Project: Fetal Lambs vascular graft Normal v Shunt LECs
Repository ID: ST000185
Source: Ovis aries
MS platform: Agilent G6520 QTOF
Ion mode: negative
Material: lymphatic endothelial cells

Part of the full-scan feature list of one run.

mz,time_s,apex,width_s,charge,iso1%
325.179,928,1.1e3,16,-,-
116.959,928,1.0e3,28,-,-
195.905,928,8.9e2,36,-,-
1176.232,928,8.4e2,69,-,-
420.847,930,9.4e2,9,-,-
170.832,931,1.4e3,22,-,-
233.925,932,9.2e2,22,-,-
416.809,932,9.0e2,29,-,-
412.824,934,1.2e3,34,-,-
176.897,934,9.5e2,13,-,-
188.938,935,7.8e2,30,-,-
227.201,936,1.3e3,57,-,-
474.838,936,9.2e2,24,1,38
396.853,936,9.0e2,16,-,-
116.928,937,1.1e3,21,-,-
254.902,938,1.5e3,6,-,-
302.987,938,7.7e2,20,-,-
225.009,940,9.8e2,8,-,-
311.168,940,9.7e2,18,-,-
407.279,940,8.4e2,13,-,-
272.885,941,1.4e3,16,-,-
252.901,941,1.3e3,21,-,-
156.946,941,9.6e2,21,-,-
256.235,942,1.4e3,81,-,-
424.836,942,1.1e3,30,-,-
807.989,943,1.3e3,51,-,-
209.009,943,1.1e3,8,-,-
194.986,943,8.6e2,15,-,-
130.994,943,7.8e2,7,-,-
201.112,944,8.9e2,18,-,-
235.177,944,7.9e2,13,-,-
256.898,945,1.2e3,64,-,-
438.856,945,1.1e3,43,-,-
196.887,945,1.1e3,8,-,-
436.858,945,1.0e3,45,-,-
1033.986,945,9.1e2,172,-,-
352.856,945,8.6e2,7,-,-
116.025,946,9.7e2,9,-,-
1031.014,947,9.6e2,97,-,-
116.072,948,1.2e3,97,-,-
152.987,948,1.1e3,7,-,-
284.269,948,1.0e3,10,-,-
414.814,951,1.1e3,49,-,-
115.075,952,1.1e3,53,-,-
291.199,952,1.0e3,12,-,-
264.928,952,8.3e2,41,-,-
280.235,953,8.9e2,19,-,-
138.940,953,8.6e2,18,-,-
314.966,954,1.5e3,14,-,-
71.014,954,1.4e3,10,-,-
171.135,955,1.5e3,12,-,-
282.248,955,1.2e3,7,-,-
434.866,955,8.6e2,27,-,-
447.270,955,7.9e2,9,-,-
408.856,956,1.1e3,54,-,-
300.990,956,1.0e3,55,-,-
422.846,956,1.0e3,19,-,-
194.993,957,1.1e3,16,-,-
436.861,958,9.7e2,35,-,-
422.841,958,9.2e2,10,-,-
192.882,959,1.3e3,39,-,-
325.179,959,9.1e2,9,-,-
542.067,960,1.1e3,10,-,-
156.946,960,9.3e2,9,-,-
180.861,960,7.9e2,77,-,-
139.002,964,1.4e3,11,-,-
194.935,964,1.4e3,17,-,-
984.994,965,8.8e2,31,-,-
305.218,965,7.7e2,36,-,-
194.990,966,9.0e2,15,-,-
1176.239,966,8.1e2,13,-,-
462.941,967,1.0e3,9,-,-
306.993,968,1.3e3,8,-,-
580.256,968,1.0e3,136,-,-
401.023,968,9.0e2,4,-,-
300.987,968,8.4e2,30,-,-
495.058,969,1.2e3,7,-,-
498.968,969,9.9e2,5,-,-
428.983,969,9.5e2,8,-,-
459.038,969,7.9e2,5,-,-
173.959,969,7.9e2,9,-,-
391.569,970,1.5e3,10,-,-
256.236,970,1.4e3,192,-,-
199.169,970,1.2e3,158,-,-
272.881,970,1.0e3,4,-,-
172.003,970,1.0e3,8,-,-
436.854,970,8.8e2,16,-,-
171.100,970,8.2e2,20,-,-
412.825,971,1.2e3,19,-,-
267.044,972,1.2e3,15,-,-
525.068,972,8.4e2,8,-,-
243.968,972,7.8e2,58,-,-
171.137,973,1.5e3,32,-,-
365.012,973,1.3e3,16,-,-
553.069,973,1.0e3,9,-,-
284.265,973,9.0e2,45,-,-
426.869,973,8.6e2,8,-,-
422.971,974,1.1e3,14,-,-
325.188,974,9.3e2,14,-,-
134.915,974,8.5e2,11,-,-
330.889,975,1.3e3,11,-,-
362.009,975,9.0e2,6,-,-
216.913,976,1.3e3,9,-,-
227.201,976,1.0e3,81,-,-
196.880,977,9.3e2,5,-,-
348.905,978,1.5e3,13,-,-
201.021,978,1.0e3,9,-,-
408.860,979,1.3e3,26,-,-
136.872,979,1.3e3,172,-,-
276.947,979,8.7e2,67,-,-
225.008,980,1.4e3,14,-,-
198.955,980,1.0e3,22,-,-
978.974,980,8.0e2,19,-,-
396.853,981,8.1e2,12,-,-
474.839,982,9.0e2,7,-,-
438.853,983,9.4e2,31,-,-
434.868,983,9.1e2,22,-,-
416.806,983,8.4e2,15,-,-
422.840,984,1.0e3,27,-,-
252.906,984,9.9e2,4,-,-
424.835,985,1.2e3,35,-,-
438.850,985,9.4e2,6,-,-
581.362,986,8.8e2,13,-,-
292.893,987,8.9e2,13,-,-
473.272,988,8.5e2,10,-,-
252.904,990,1.4e3,29,-,-
311.169,990,8.9e2,15,-,-
158.918,990,7.8e2,13,-,-
414.811,991,1.2e3,12,-,-
867.005,991,8.8e2,30,-,-
192.885,992,9.1e2,10,-,-
258.920,993,1.3e3,10,-,-
115.076,993,1.1e3,45,-,-
291.201,993,8.1e2,20,-,-
156.946,994,9.1e2,10,-,-
407.276,994,8.8e2,22,-,-
143.012,995,1.1e3,9,-,-
353.026,995,9.8e2,14,-,-
192.880,996,1.0e3,6,-,-
138.870,996,9.0e2,49,-,-
424.843,997,9.2e2,21,-,-
196.879,997,8.4e2,7,-,-
429.239,998,7.9e2,13,-,-
167.024,1000,1.4e3,23,-,-
410.846,1000,1.1e3,35,-,-
426.834,1003,9.2e2,48,-,-
201.110,1003,7.8e2,7,-,-
194.877,1004,1.5e3,16,-,-
436.860,1004,9.5e2,20,-,-
408.853,1004,9.1e2,9,-,-
1015.992,1004,8.6e2,37,-,-
233.043,1004,8.2e2,32,-,-
170.832,1005,1.4e3,83,-,-
434.863,1005,8.5e2,9,-,-
414.816,1006,1.1e3,13,-,-
156.948,1006,8.6e2,37,-,-
978.978,1006,7.8e2,45,-,-
171.138,1007,1.6e3,46,-,-
192.883,1007,1.3e3,23,-,-
396.217,1007,9.6e2,141,-,-
291.198,1011,7.8e2,68,-,-
258.919,1012,1.6e3,28,-,-
436.856,1012,9.5e2,9,-,-
300.990,1012,9.4e2,41,-,-
201.025,1013,1.1e3,55,-,-
396.852,1013,9.4e2,12,-,-
265.145,1013,9.1e2,21,-,-
158.920,1013,7.9e2,16,-,-
434.862,1014,8.8e2,10,-,-
178.867,1014,7.9e2,26,-,-
416.804,1015,8.6e2,14,-,-
138.869,1016,9.1e2,25,-,-
121.129,1018,1.2e3,20,-,-
311.169,1018,9.3e2,38,-,-
196.876,1019,1.2e3,25,-,-
276.945,1020,1.1e3,31,-,-
312.891,1022,1.0e3,18,-,-
199.168,1022,8.8e2,5,-,-
278.942,1022,8.7e2,75,-,-
412.818,1023,1.2e3,8,-,-
440.850,1023,8.0e2,13,-,-
291.195,1023,7.9e2,13,-,-
254.900,1024,1.6e3,60,-,-
1031.980,1024,1.5e3,709,-,-
706.993,1027,1.5e3,98,-,-
194.933,1027,1.0e3,16,-,-
410.845,1027,1.0e3,26,-,-
178.975,1027,8.2e2,6,-,-
412.824,1028,1.3e3,10,-,-
691.974,1028,1.1e3,267,-,-
407.278,1028,9.3e2,75,-,-
984.991,1028,8.1e2,41,-,-
116.069,1029,8.6e2,8,-,-
249.148,1029,8.1e2,10,-,-
396.853,1031,1.3e3,11,-,-
258.917,1032,1.5e3,24,-,-
256.896,1033,1.6e3,47,-,-
192.885,1033,1.2e3,27,-,-
265.146,1033,1.2e3,18,-,-
292.891,1034,1.1e3,36,-,-
471.250,1034,8.7e2,9,-,-
434.866,1036,9.1e2,69,-,-
192.881,1037,1.3e3,21,-,-
474.832,1037,1.0e3,14,-,-
198.955,1037,8.4e2,11,-,-
161.009,1037,8.2e2,7,-,-
280.939,1037,7.8e2,9,-,-
380.986,1039,9.0e2,28,-,-
431.111,1040,9.4e2,20,-,-
115.076,1040,8.0e2,70,-,-
456.965,1041,1.4e3,27,-,-
380.991,1041,8.9e2,19,-,-
496.880,1041,8.0e2,29,-,-
199.042,1042,1.5e3,18,-,-
223.022,1042,7.7e2,10,-,-
152.046,1043,1.2e3,25,-,-
325.184,1044,8.8e2,75,-,-
284.268,1044,8.1e2,38,-,-
199.045,1045,1.4e3,11,-,-
291.198,1045,8.7e2,24,-,-
161.014,1045,8.6e2,15,-,-
174.955,1046,1.3e3,9,-,-
219.019,1046,1.3e3,12,-,-
89.043,1046,1.3e3,13,-,-
176.044,1046,1.0e3,95,-,-
252.904,1047,1.3e3,26,-,-
265.148,1047,9.3e2,6,-,-
422.843,1047,9.2e2,42,-,-
412.834,1047,9.0e2,11,-,-
379.990,1048,1.3e3,22,-,-
90.019,1049,1.0e3,18,-,-
141.016,1051,1.4e3,172,-,-
216.922,1051,9.1e2,14,-,-
276.948,1051,8.6e2,26,-,-
416.805,1051,8.0e2,9,-,-
474.833,1052,8.9e2,7,-,-
780.026,1053,1.3e3,204,-,-
416.813,1053,9.6e2,17,-,-
390.252,1053,8.3e2,70,-,-
227.200,1055,1.0e3,12,-,-
420.849,1055,8.3e2,16,-,-
191.012,1056,1.4e3,20,-,-
251.016,1056,7.9e2,14,-,-
581.366,1057,9.7e2,96,-,-
414.817,1058,1.1e3,11,-,-
201.026,1059,1.0e3,10,-,-
438.854,1059,9.9e2,82,-,-
436.859,1059,9.1e2,7,-,-
168.835,1060,9.9e2,37,-,-
336.895,1061,1.1e3,29,-,-
280.235,1061,9.4e2,80,-,-
192.886,1062,1.0e3,10,-,-
305.217,1062,7.8e2,21,-,-
174.955,1063,1.5e3,9,-,-
276.946,1066,1.2e3,38,-,-
209.005,1066,9.5e2,23,-,-
174.958,1069,1.1e3,7,-,-
252.905,1069,1.1e3,7,-,-
410.843,1069,1.1e3,14,-,-
416.805,1071,9.3e2,65,-,-
198.953,1071,8.9e2,17,-,-
170.833,1072,1.4e3,100,-,-
191.015,1072,8.6e2,10,-,-
265.147,1073,1.1e3,16,-,-
201.024,1074,1.2e3,69,-,-
414.819,1075,9.9e2,8,-,-
222.026,1076,8.0e2,29,-,-
194.893,1077,1.4e3,8,-,-
196.881,1077,9.1e2,10,-,-
440.854,1077,8.7e2,17,-,-
426.837,1077,8.6e2,26,-,-
201.112,1077,7.7e2,20,-,-
1176.232,1078,9.1e2,239,-,-
436.855,1079,1.2e3,24,-,-
410.845,1080,1.1e3,12,-,-
234.921,1080,1.0e3,30,-,-
265.149,1080,9.4e2,7,-,-
188.937,1080,7.8e2,41,-,-
254.902,1081,1.6e3,33,-,-
292.892,1081,1.6e3,12,-,-
422.841,1081,9.4e2,17,-,-
156.951,1081,8.1e2,7,-,-
473.274,1082,8.2e2,15,-,-
216.922,1082,8.2e2,15,-,-
265.038,1082,7.9e2,26,-,-
256.898,1083,1.4e3,45,-,-
192.882,1083,1.1e3,40,-,-
310.900,1083,8.8e2,39,-,-
408.861,1083,8.2e2,13,-,-
291.199,1084,9.1e2,49,-,-
1033.986,1085,8.0e2,94,-,-
297.002,1086,1.5e3,7,-,-
474.843,1086,1.2e3,35,-,-
414.824,1086,9.8e2,8,-,-
252.904,1087,1.1e3,18,-,-
882.999,1088,8.4e2,68,-,-
412.830,1089,1.0e3,10,-,-
168.837,1089,8.2e2,9,-,-
296.997,1090,1.6e3,9,-,-
265.146,1090,8.2e2,13,-,-
424.837,1091,1.1e3,57,-,-
311.168,1091,9.3e2,54,-,-
396.217,1091,9.1e2,80,-,-
138.869,1091,8.5e2,97,-,-
301.000,1092,8.9e2,5,-,-
278.944,1093,8.6e2,20,-,-
194.877,1094,1.4e3,8,-,-
276.943,1097,9.7e2,5,-,-
192.882,1098,1.5e3,16,-,-
422.843,1098,1.1e3,8,-,-
212.997,1098,8.3e2,12,-,-
196.879,1099,9.2e2,16,-,-
176.042,1099,8.7e2,8,-,-
161.003,1099,8.1e2,10,-,-
194.936,1100,1.5e3,25,-,-
301.004,1100,9.4e2,11,-,-
168.838,1100,8.3e2,10,-,-
309.503,1101,1.1e3,11,-,-
765.046,1101,8.2e2,10,-,-
199.169,1102,1.0e3,29,-,-
196.876,1102,9.6e2,7,-,-
192.885,1104,1.0e3,8,-,-
256.900,1104,8.8e2,13,-,-
138.939,1104,7.8e2,63,-,-
412.825,1105,1.2e3,15,-,-
434.296,1106,8.5e2,21,-,-
235.178,1106,8.5e2,9,-,-
780.026,1107,1.4e3,59,-,-
194.933,1108,1.4e3,12,-,-
300.998,1108,1.2e3,12,-,-
256.897,1110,1.2e3,86,-,-
410.850,1111,1.3e3,26,-,-
436.858,1111,1.2e3,38,-,-
276.942,1111,9.2e2,7,-,-
243.969,1111,8.2e2,22,-,-
978.976,1112,8.4e2,79,-,-
168.836,1113,9.9e2,83,-,-
447.270,1113,9.0e2,19,-,-
284.267,1113,8.9e2,80,-,-
473.263,1113,8.8e2,8,-,-
129.092,1113,8.7e2,26,-,-
325.184,1113,8.3e2,19,-,-
311.171,1113,8.0e2,11,-,-
252.903,1115,1.5e3,35,-,-
438.852,1115,1.2e3,45,-,-
422.843,1115,1.2e3,26,-,-
196.976,1116,1.5e3,10,-,-
408.858,1116,1.3e3,138,-,-
305.220,1116,8.9e2,11,-,-
278.945,1117,8.5e2,30,-,-
176.929,1117,8.3e2,17,-,-
412.830,1118,1.5e3,22,-,-
434.873,1119,7.9e2,15,-,-
227.201,1120,1.1e3,77,-,-
352.854,1120,9.9e2,74,-,-
407.279,1122,1.1e3,52,1,39
256.900,1122,9.7e2,11,-,-
580.255,1123,9.6e2,45,-,-
186.981,1124,8.8e2,7,-,-
278.941,1124,8.8e2,11,-,-
496.888,1124,8.1e2,33,-,-
418.910,1125,8.9e2,10,-,-
134.876,1125,8.0e2,28,-,-
250.019,1125,7.8e2,23,-,-
158.923,1126,9.9e2,9,-,-
276.949,1127,1.2e3,6,-,-
196.885,1129,8.9e2,8,-,-
448.001,1130,1.6e3,13,-,-
194.890,1130,1.5e3,7,-,-
908.047,1130,1.2e3,7,-,-
300.999,1131,1.1e3,19,-,-
352.852,1131,1.1e3,8,-,-
424.843,1131,9.4e2,11,-,-
406.862,1131,8.8e2,23,-,-
498.880,1131,8.7e2,9,-,-
116.027,1131,8.0e2,27,-,-
252.909,1132,1.3e3,11,-,-
265.146,1132,1.2e3,15,-,-
436.055,1132,1.1e3,12,-,-
378.990,1132,1.1e3,34,-,-
370.871,1132,7.8e2,13,-,-
310.904,1133,8.8e2,15,-,-
158.921,1135,1.0e3,13,-,-
192.881,1136,1.3e3,9,-,-
265.036,1136,8.5e2,57,-,-
352.857,1137,1.0e3,31,-,-
274.877,1137,9.4e2,12,-,-
397.865,1137,8.6e2,17,-,-
223.024,1137,8.2e2,21,-,-
199.169,1138,1.3e3,37,-,-
440.856,1138,1.1e3,51,-,-
958.970,1138,9.0e2,56,-,-
227.200,1139,1.2e3,12,-,-
134.874,1140,7.8e2,41,-,-
401.904,1142,9.3e2,6,-,-
198.955,1142,8.2e2,6,-,-
167.979,1143,1.4e3,9,-,-
311.167,1143,8.9e2,26,-,-
234.916,1144,1.2e3,11,-,-
148.966,1144,1.1e3,11,-,-
